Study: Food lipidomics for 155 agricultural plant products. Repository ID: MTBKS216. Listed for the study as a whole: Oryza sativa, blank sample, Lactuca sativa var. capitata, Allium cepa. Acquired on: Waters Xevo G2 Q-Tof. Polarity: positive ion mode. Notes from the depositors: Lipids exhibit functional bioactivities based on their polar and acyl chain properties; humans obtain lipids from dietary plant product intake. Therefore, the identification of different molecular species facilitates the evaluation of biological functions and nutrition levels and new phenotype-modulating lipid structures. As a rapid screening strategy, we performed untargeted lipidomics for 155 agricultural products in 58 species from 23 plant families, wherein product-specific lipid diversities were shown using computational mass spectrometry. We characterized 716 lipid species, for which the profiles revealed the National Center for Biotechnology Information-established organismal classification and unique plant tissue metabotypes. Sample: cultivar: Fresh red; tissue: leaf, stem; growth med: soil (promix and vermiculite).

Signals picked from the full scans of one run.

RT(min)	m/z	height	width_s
0.08	190.959	6.1e2	3
0.09	118.084	5.4e2	5
0.09	155.976	4.5e2	4
0.09	279.093	2.7e2	2
0.09	182.982	2.5e2	2
0.10	147.930	8.3e2	3
0.10	197.004	4.6e2	3
0.10	171.150	3.9e2	2
0.11	196.999	4.9e2	3
0.12	190.954	6.8e2	2
0.13	171.138	5.0e2	1
0.13	129.100	3.2e2	1
0.14	170.130	5.6e2	10
0.14	149.024	3.3e2	3
0.17	190.959	5.5e2	4
0.17	391.284	2.5e2	3
0.18	139.044	2.6e2	6
0.18	171.146	5.1e2	4
0.18	197.004	3.4e2	2
0.19	190.953	4.5e2	1
0.20	155.973	3.7e2	4
0.20	371.320	3.5e2	2
0.20	149.027	3.0e2	4
0.20	182.986	2.9e2	2
0.21	118.089	6.3e2	3
0.21	188.957	5.5e2	2
0.21	188.953	8.4e2	2
0.21	190.957	4.5e2	2
0.22	147.932	7.5e2	5
0.23	591.141	3.5e2	1
0.24	927.438	9.7e2	2
0.24	197.001	5.1e2	7
0.24	588.232	8.3e2	6
0.24	365.059	7.4e2	5
0.24	379.102	7.4e2	3
0.24	151.075	4.9e2	14
0.24	121.065	1.5e3	7
0.24	184.083	9.0e2	3
0.24	872.458	8.9e2	5
0.24	203.112	5.6e2	8
0.24	180.088	5.6e2	3
0.24	165.049	4.4e2	5
0.24	283.165	3.0e2	5
0.25	235.156	1.6e3	5
0.25	138.054	8.9e2	3
0.25	901.491	6.7e2	5
0.28	872.475	1.4e3	10
0.28	209.155	1.3e3	9
0.28	625.252	1.1e3	7
0.28	170.069	5.4e2	12
0.31	661.040	1.4e3	8
0.31	525.032	1.4e3	9
0.31	142.997	1.3e3	14
0.31	301.004	1.3e3	12
0.31	264.986	1.2e3	13
0.31	319.031	1.0e3	7
0.31	133.048	9.8e2	11
0.31	683.059	7.1e2	8
0.31	316.987	6.2e2	7
0.31	339.039	5.3e2	11
0.31	113.062	4.2e2	12
0.35	551.014	1.6e3	12
0.35	339.020	1.5e3	11
0.35	681.063	1.3e3	11
0.35	447.021	1.1e3	9
0.35	115.058	1.1e3	11
0.35	290.990	9.5e2	14
0.35	356.007	8.5e2	9
0.35	201.042	8.5e2	13
0.35	430.032	8.3e2	10
0.35	158.993	8.1e2	7
0.35	697.038	7.7e2	10
0.39	233.013	1.5e3	11
0.39	471.092	1.5e3	9
0.39	104.982	1.4e3	9
0.39	171.149	1.2e3	13
0.39	224.952	9.0e2	9
0.39	109.101	7.0e2	11
0.39	461.005	6.0e2	14
0.39	582.995	3.6e2	8
0.42	485.038	1.1e3	12
0.42	453.015	8.0e2	15
0.42	253.040	7.2e2	12
0.42	152.064	5.0e2	16
0.42	170.124	4.1e2	15
0.42	483.031	3.6e2	8
0.42	207.036	2.7e2	10
0.45	136.955	1.3e3	17
0.45	169.068	1.1e3	14
0.45	147.025	9.7e2	11
0.45	398.029	9.7e2	16
0.45	217.018	9.1e2	8
0.45	575.044	8.3e2	10
0.45	154.965	4.3e2	10
0.48	432.938	6.1e2	5
0.48	329.036	3.4e2	10
0.50	181.121	1.4e3	7
0.50	487.061	5.9e2	8
0.50	137.096	3.6e2	12
0.51	199.132	1.6e3	9
0.51	226.970	1.0e3	10
0.51	113.093	6.9e2	10
0.53	137.060	1.2e3	6
0.53	215.159	5.9e2	9
0.53	591.036	3.8e2	9
0.53	413.027	3.3e2	9
0.53	170.132	3.2e2	8
0.53	149.024	3.1e2	4
0.55	149.931	6.8e2	22
0.55	215.152	5.5e2	7
0.55	118.087	5.1e2	6
0.55	413.049	3.5e2	8
0.55	309.043	3.2e2	7
0.55	411.081	3.1e2	9
0.55	121.101	2.7e2	10
0.57	147.116	1.5e3	9
0.57	359.011	1.1e3	4
0.57	175.110	7.9e2	8
0.57	190.959	6.9e2	6
0.57	332.977	4.3e2	6
0.57	269.003	3.7e2	8
0.57	364.089	2.5e2	4
0.57	301.012	2.5e2	4
0.58	348.956	7.3e2	7
0.58	505.084	4.6e2	9
0.58	171.144	3.7e2	6
0.58	317.212	3.6e2	8
0.58	257.185	2.8e2	9
0.59	381.061	6.3e2	9
0.59	145.065	5.8e2	7
0.59	595.253	2.6e2	6
0.61	625.209	6.8e2	6
0.61	249.208	6.2e2	3
0.61	147.030	4.4e2	18
0.61	227.165	4.2e2	4
0.61	149.020	3.5e2	4
0.61	626.203	3.1e2	5
0.62	266.999	1.3e3	9
0.62	144.982	8.3e2	18
0.62	386.962	6.3e2	8
0.62	625.175	3.7e2	2
0.62	136.950	3.7e2	6
0.62	267.140	3.6e2	4
0.62	188.963	2.6e2	7
0.64	129.033	4.2e2	3
0.64	213.187	4.0e2	6
0.64	195.001	2.9e2	4
0.65	147.930	8.1e2	11
0.65	302.067	6.4e2	3
0.65	188.957	5.4e2	15
0.65	283.172	3.0e2	4
0.66	211.121	5.0e2	3
0.66	271.141	3.4e2	6
0.66	115.074	2.6e2	5
0.67	359.015	7.1e2	2
0.67	348.960	4.2e2	4
0.68	269.012	6.1e2	3
0.68	181.124	3.2e2	3
0.69	501.044	6.2e2	2
0.69	268.141	5.6e2	3
0.69	323.118	4.9e2	9
0.69	136.954	4.0e2	6
0.70	235.031	6.2e2	6
0.70	194.996	4.2e2	4
0.70	390.979	3.1e2	8
0.70	149.024	3.0e2	4
0.71	420.943	3.2e2	4
0.72	288.285	5.9e2	11
0.72	332.279	5.5e2	9
0.72	190.954	5.0e2	14
0.72	548.990	4.1e2	6
0.73	170.129	4.5e2	5
0.73	146.981	4.3e2	6
0.73	165.040	3.3e2	7
0.73	195.138	1.4e3	7
0.73	355.000	6.5e2	6
0.73	197.002	4.7e2	3
0.74	388.981	8.9e2	5
0.74	518.017	6.4e2	4
0.74	237.046	2.7e2	4
0.75	422.945	7.3e2	6
0.75	288.295	4.0e2	4
0.75	182.983	3.0e2	5
0.76	218.154	1.4e3	7
0.76	471.131	4.0e2	13
0.76	177.129	3.3e2	6
0.76	575.059	3.0e2	3
0.76	824.967	2.9e2	3
0.77	218.143	5.8e2	4
0.78	520.023	3.2e2	9
0.78	257.167	2.9e2	7
0.78	467.932	2.7e2	4
0.79	343.222	5.3e2	11
0.79	149.018	3.8e2	2
0.79	334.878	2.7e2	5
0.80	282.981	5.5e2	4
0.80	136.957	5.3e2	13
0.81	213.186	1.5e3	6
0.81	202.118	5.1e2	3
0.82	194.999	6.2e2	5
0.82	171.154	2.7e2	5
0.83	176.982	4.8e2	5
0.83	298.967	4.5e2	8
0.83	425.098	3.5e2	4
0.84	388.978	1.2e3	5
0.84	288.290	8.6e2	5
0.84	230.248	3.7e2	6
0.84	201.041	2.7e2	8
0.84	149.026	2.6e2	5
0.85	144.983	5.3e2	7
0.85	118.088	4.3e2	8
0.85	357.011	3.7e2	4
0.85	421.953	2.9e2	6
0.86	136.955	6.3e2	6
0.86	323.029	3.8e2	2
0.86	191.058	3.2e2	2
0.87	187.133	1.4e3	9
0.87	422.951	9.2e2	9
0.87	270.207	6.1e2	2
0.87	253.173	4.2e2	4
0.87	115.060	3.7e2	7
0.87	275.200	3.2e2	2
0.87	552.984	2.9e2	3
0.87	182.122	2.8e2	4
0.87	709.407	6.0e2	5
0.87	237.045	3.9e2	2
0.87	176.989	2.8e2	3
0.87	420.955	1.1e3	6
0.87	147.936	5.3e2	3
0.87	425.090	3.5e2	3
0.87	336.882	3.5e2	6
0.87	197.009	2.9e2	4
0.87	395.290	2.8e2	2
0.87	179.005	2.7e2	3
0.88	550.989	1.1e3	4
0.88	386.970	1.1e3	20
0.88	468.921	6.2e2	3
0.88	326.230	4.9e2	3
0.88	535.008	2.5e2	3
0.88	181.122	9.7e2	5
0.88	170.123	4.7e2	5
0.88	578.990	3.2e2	3
0.88	113.098	2.8e2	5
0.89	129.038	5.9e2	8
0.89	422.943	5.5e2	5
0.89	582.984	3.3e2	2
0.90	580.977	5.9e2	5
0.90	518.021	4.8e2	6
0.90	114.046	4.2e2	4
0.90	155.977	4.0e2	16
0.90	188.137	3.5e2	4
0.91	344.940	1.2e3	7
0.91	235.028	1.2e3	7
0.91	170.131	7.4e2	3
0.91	578.965	5.5e2	3
0.91	163.028	4.3e2	6
0.91	149.928	3.7e2	4
0.92	436.296	1.4e3	9
0.92	293.213	7.1e2	10
0.92	739.422	6.6e2	8
0.93	519.025	9.8e2	4
0.93	220.171	8.9e2	7
0.93	454.316	7.1e2	4
0.93	298.964	5.2e2	5
0.93	159.084	3.1e2	6
0.93	135.118	2.9e2	3
0.94	342.946	1.2e3	4
0.94	548.983	1.2e3	9
0.94	182.989	6.0e2	3
0.94	268.993	3.8e2	4
0.94	521.033	3.2e2	2
0.94	263.058	2.8e2	5
0.95	418.942	5.7e2	2
0.95	413.293	3.1e2	4
0.95	437.293	3.0e2	7
0.96	294.206	8.2e2	8
0.96	171.149	4.5e2	11
0.96	740.415	4.3e2	3
0.96	357.010	2.7e2	5
0.97	493.344	9.7e2	5
0.97	115.078	3.8e2	11
0.97	346.929	2.6e2	2
0.98	494.359	3.1e2	4
0.99	315.274	4.3e2	4
0.99	388.991	3.6e2	3
0.99	518.008	3.0e2	3
1.00	190.958	6.0e2	13
1.00	455.336	3.3e2	4
1.01	221.119	9.8e2	8
1.01	408.296	5.4e2	8
1.03	149.931	7.7e2	12
1.03	147.933	7.0e2	14
1.03	203.056	5.7e2	10
1.03	266.992	5.3e2	5
1.03	144.981	5.0e2	11
1.04	413.305	1.3e3	8
1.04	197.000	1.0e3	6
1.04	391.276	5.2e2	8
1.04	568.025	2.7e2	4
1.06	551.003	1.6e3	15
1.06	191.059	4.2e2	4
1.06	386.958	3.2e2	5
1.06	710.407	4.1e2	7
1.07	170.125	7.6e2	3
1.07	518.986	4.6e2	6
1.07	395.299	4.1e2	5
1.09	709.418	1.0e3	7
1.09	454.917	4.2e2	2
1.09	155.973	3.5e2	7
1.09	149.028	3.4e2	3
1.10	518.018	5.8e2	4
1.10	267.000	1.3e3	8
1.10	298.972	8.7e2	4
1.10	709.403	7.2e2	9
1.10	136.955	5.3e2	8
1.10	600.412	2.8e2	5
1.11	309.222	7.9e2	3
1.11	235.164	4.0e2	3
1.11	168.930	4.8e2	4
1.11	395.291	4.2e2	4
1.11	553.995	3.8e2	1
1.11	406.976	3.5e2	4
1.11	129.041	3.4e2	2
1.11	115.058	3.0e2	4
1.11	235.034	2.8e2	4
1.12	207.157	2.6e2	2
1.12	426.965	2.5e2	3
1.12	404.981	1.0e3	4
1.12	599.405	8.0e2	6
1.12	113.046	5.2e2	4
1.12	298.190	5.0e2	4
1.12	149.935	3.9e2	4
1.13	388.983	7.1e2	4
1.13	710.426	5.1e2	6
1.13	691.405	3.9e2	4
1.13	268.998	2.7e2	2
1.13	144.985	8.1e2	9
1.13	347.240	5.5e2	3
1.13	422.955	3.4e2	3
1.13	191.053	2.8e2	5
1.13	498.888	2.7e2	2
1.13	600.957	2.6e2	2
1.13	147.933	8.2e2	9
1.13	498.909	4.2e2	2
1.13	644.921	2.6e2	1
1.14	327.233	1.1e3	1
1.14	709.416	7.0e2	2
1.14	376.908	6.4e2	2
1.14	197.005	4.4e2	5
1.14	203.054	3.7e2	2
1.15	131.053	7.4e2	5
1.15	374.905	6.0e2	3
1.15	552.996	5.5e2	1
1.15	170.129	3.2e2	2
1.15	199.169	2.5e2	3
1.15	388.990	5.0e2	5
1.15	330.946	3.0e2	3
1.16	298.970	8.0e2	4
1.16	517.012	6.0e2	1
1.16	145.012	3.7e2	9
1.16	600.422	2.8e2	3
1.16	298.205	4.6e2	4
1.17	391.271	5.1e2	5
1.17	168.927	3.5e2	4
1.17	159.085	2.7e2	2
1.17	217.023	2.5e2	1
1.17	309.215	5.9e2	3
1.17	269.191	5.4e2	2
1.17	215.200	4.2e2	3
1.17	452.916	3.7e2	1
1.17	235.175	2.7e2	3
1.18	118.085	4.9e2	2
1.18	373.253	4.6e2	6
1.18	203.058	3.9e2	1
1.18	176.989	3.4e2	2
1.18	190.956	9.3e2	2
1.18	644.921	4.9e2	2
1.18	170.131	4.1e2	2
1.18	304.286	4.0e2	2
1.19	642.925	3.6e2	2
1.19	190.960	7.3e2	4
1.19	173.155	4.6e2	3
1.19	327.226	2.6e2	3
1.20	376.911	1.2e3	7
1.20	330.938	5.9e2	3
1.20	298.977	5.0e2	1
1.20	203.055	3.2e2	2
1.20	182.985	5.5e2	3
1.20	118.089	5.0e2	3
1.20	176.986	3.2e2	6
1.20	694.392	7.3e2	4
1.20	420.961	5.9e2	3
1.21	304.281	4.6e2	2
1.21	694.404	4.5e2	2
1.21	197.001	3.5e2	3
1.21	131.056	5.6e2	2
1.21	601.417	4.7e2	3
1.21	237.177	4.1e2	2
1.21	267.188	3.0e2	3
1.22	599.395	3.5e2	3
